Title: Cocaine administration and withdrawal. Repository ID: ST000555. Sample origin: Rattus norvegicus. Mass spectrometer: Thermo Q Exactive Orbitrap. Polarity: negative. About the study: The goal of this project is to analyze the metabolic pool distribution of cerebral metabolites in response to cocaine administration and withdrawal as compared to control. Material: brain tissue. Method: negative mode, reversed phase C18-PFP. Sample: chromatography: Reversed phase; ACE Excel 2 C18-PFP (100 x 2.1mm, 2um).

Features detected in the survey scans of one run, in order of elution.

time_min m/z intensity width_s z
5.79 433.3 8.2e4 2 1
5.79 889.0 8.1e4 5 1
5.79 663.9 7.2e4 3 1
5.79 601.9 6.6e4 2 1
5.79 632.8 6.4e4 10 1
5.80 389.2 6.4e6 2 1
5.80 301.3 2.1e6 2 1
5.80 315.2 7.5e5 2 1
5.80 375.1 6.8e5 2 1
5.80 418.6 5.7e5 2 1
5.80 407.0 5.2e5 2 1
5.80 239.3 1.4e5 2 1
5.80 406.4 1.4e5 4 -
5.80 403.2 1.2e5 2 1
5.80 405.3 1.0e5 2 -
5.80 417.4 1.1e5 3 -
5.83 630.1 1.3e5 2 1
5.83 644.0 1.2e5 2 -
5.84 394.7 1.5e6 2 1
5.84 351.0 1.4e6 2 1
5.84 393.7 1.7e5 2 -
5.84 702.7 7.8e4 2 -
5.84 227.3 7.8e4 2 1
5.84 703.7 7.4e4 2 1
5.84 371.0 7.2e4 2 1
5.84 277.3 5.6e6 2 1
5.84 365.2 1.9e6 2 1
5.84 259.3 1.6e6 2 1
5.84 291.2 4.7e5 2 1
5.84 253.2 4.6e5 2 -
5.84 382.9 2.7e5 3 1
5.84 273.3 2.2e5 2 1
5.84 91.0 9.5e4 2 -
5.84 369.0 8.9e4 2 1
5.84 568.0 8.8e4 2 -
5.84 393.1 8.4e4 2 -
5.84 582.0 7.9e4 2 1
5.84 569.3 7.6e4 2 -
5.85 570.0 2.2e5 2 1
5.85 350.1 2.1e5 3 -
5.85 556.1 1.8e5 2 1
5.85 875.1 1.7e5 6 -
5.87 876.3 7.7e4 10 -
5.88 311.3 1.2e7 2 1
5.88 622.9 3.3e5 1 1
5.89 492.3 7.0e4 2 -
5.90 445.4 1.8e5 22 -
5.90 606.1 1.3e5 2 1
5.90 619.9 1.1e5 2 1
5.91 253.3 4.1e6 2 1
5.91 370.8 1.1e6 2 1
5.91 326.9 1.0e6 2 1
5.91 345.3 3.0e5 37 -
5.92 326.3 2.4e5 2 -
5.92 462.3 7.5e4 2 1
5.92 400.5 6.6e4 6 -
5.92 596.0 4.4e5 2 1
5.92 582.1 4.2e5 2 1
5.93 285.2 5.4e5 2 1
5.93 337.4 3.2e5 3 1
5.95 570.0 7.0e5 2 1
5.95 556.1 6.1e5 2 1
5.95 309.3 1.8e5 2 1
5.95 569.4 1.6e5 4 -
5.95 401.1 1.4e5 3 1
5.95 444.6 9.4e4 3 -
5.96 415.3 1.2e6 2 1
5.96 433.0 1.7e5 2 1
5.96 341.2 1.5e5 2 1
5.96 241.3 7.7e4 3 1
5.96 279.3 9.1e5 2 1
5.96 480.4 6.2e5 2 1
5.96 352.9 2.6e5 2 1
5.96 367.4 8.3e4 4 -
5.96 750.1 6.5e4 9 1
5.97 396.9 2.9e5 2 1
5.97 432.5 8.1e4 2 -
5.97 735.1 3.2e5 7 1
5.98 749.0 1.5e5 7 -
5.98 965.1 7.2e4 4 -
5.98 406.4 7.1e4 2 -
5.99 285.3 5.2e6 2 1
5.99 377.0 2.5e6 2 1
5.99 420.6 2.5e6 2 1
5.99 409.0 9.1e5 2 1
5.99 754.9 5.0e5 2 1
5.99 375.6 1.9e5 2 -
5.99 405.2 1.2e5 1 -
5.99 753.9 7.3e4 2 -
5.99 418.4 7.2e4 4 -
5.99 391.2 7.0e6 2 1
5.99 303.3 6.9e6 2 1
5.99 317.2 9.5e5 2 1
5.99 299.2 3.8e5 2 1
5.99 376.2 2.2e5 3 -
5.99 408.3 2.1e5 2 -
5.99 355.4 1.8e5 2 1
5.99 91.0 1.5e5 2 -
5.99 273.3 9.3e4 2 1
5.99 876.1 9.1e4 3 -
5.99 759.6 8.4e4 16 1
5.99 407.3 7.7e4 2 -
5.99 419.3 7.3e4 4 -
6.01 595.4 3.1e5 3 -
6.01 417.3 1.6e5 2 -
6.01 403.3 7.0e4 9 -
6.02 435.3 1.7e5 3 1
6.02 363.4 9.7e4 2 1
6.03 596.0 2.8e6 2 1
6.03 582.1 1.6e6 3 1
6.03 566.3 1.1e5 2 1
6.03 279.2 8.6e6 2 1
6.03 396.7 2.9e6 2 1
6.03 352.9 2.9e6 2 1
6.03 396.2 5.4e5 3 -
6.03 706.9 1.2e5 2 1
6.03 665.7 8.9e4 4 1
6.03 351.3 7.3e4 4 -
6.03 831.6 7.1e4 11 -
6.04 352.2 4.6e5 2 -
6.04 371.0 7.7e4 3 1
6.04 645.7 6.7e4 3 1
6.05 346.4 8.8e4 37 -
6.05 325.4 3.4e5 2 1
6.06 395.7 6.7e4 2 -
6.07 506.4 7.1e4 2 1
6.08 887.5 3.5e5 7 1
6.08 402.3 7.9e4 2 -
6.09 417.3 1.8e6 2 1
6.09 329.3 5.0e5 2 1
6.09 403.0 2.4e5 2 1
6.09 311.3 1.6e5 2 1
6.09 343.3 1.4e5 2 1
6.09 434.9 1.4e5 2 1
6.09 527.4 1.3e5 2 1
6.09 298.4 6.5e4 2 1
6.09 446.6 2.7e5 3 1
6.10 305.4 8.3e4 2 -
6.11 267.3 2.2e5 3 1
6.11 351.4 1.1e5 5 -
6.11 889.6 1.0e5 9 -
6.11 384.9 7.0e4 3 1
6.11 340.9 6.7e4 2 1
6.15 925.2 1.7e5 4 1
6.17 875.3 1.3e5 6 1
6.18 378.9 2.4e5 3 1
6.18 305.3 7.2e5 3 1
6.18 422.7 2.6e5 2 1
6.18 393.2 2.0e5 3 1
6.18 409.4 1.7e5 3 -
6.18 378.3 8.4e4 3 -
6.18 287.3 7.9e4 3 1
6.19 417.2 8.6e4 2 1
6.19 410.5 7.7e4 3 1
6.19 716.6 6.4e4 6 -
6.21 873.7 7.6e4 4 1
6.24 398.8 2.5e5 2 1
6.24 354.9 1.9e5 2 1
6.25 281.3 7.4e5 3 1
6.25 255.2 2.1e5 3 -
